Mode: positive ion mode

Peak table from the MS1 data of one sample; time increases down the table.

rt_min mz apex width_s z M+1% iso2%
15.15 625.614 1.5e1 4 - - -
15.15 554.393 3.7e1 3 - - -
15.15 678.425 2.5e1 5 1 48 -
15.15 113.520 2.0e1 10 - - -
15.15 525.480 1.9e1 5 - - -
15.15 570.578 1.5e1 5 - - -
15.16 101.512 3.9e1 35 - - -
15.16 526.492 3.0e1 4 - - -
15.16 146.985 2.6e1 4 - - -
15.16 156.990 2.0e1 5 - - -
15.16 516.320 2.0e1 4 - - -
15.16 649.612 1.5e1 5 - - -
15.16 687.616 1.5e1 6 - - -
15.17 223.983 4.3e1 14 - - -
15.17 138.982 3.9e1 11 - - -
15.17 467.248 3.6e1 4 - - -
15.17 632.563 2.9e1 7 - - -
15.17 506.440 2.6e1 4 - - -
15.18 520.453 3.2e1 3 - - -
15.18 381.189 2.9e1 4 - - -
15.18 600.373 2.7e1 3 - - -
15.18 535.468 2.5e1 4 - - -
15.18 313.888 2.2e1 8 - - -
15.18 472.303 2.0e1 4 - - -
15.18 547.454 1.9e1 6 - - -
15.18 241.878 1.9e1 5 - - -
15.18 101.970 1.5e1 11 - - -
15.19 186.979 7.4e1 29 - - -
15.19 243.876 7.3e1 6 - - -
15.19 578.519 4.5e1 8 - - -
15.19 566.524 4.2e1 17 - - -
15.19 618.547 3.6e1 7 - - -
15.19 529.223 3.5e1 7 - - -
15.19 110.023 3.3e1 22 - - -
15.19 480.427 2.5e1 4 - - -
15.19 581.541 2.5e1 6 - - -
15.19 542.184 2.4e1 6 - - -
15.19 537.471 1.9e1 3 - - -
15.20 100.016 6.9e1 40 - - -
15.20 145.959 5.9e1 24 - - -
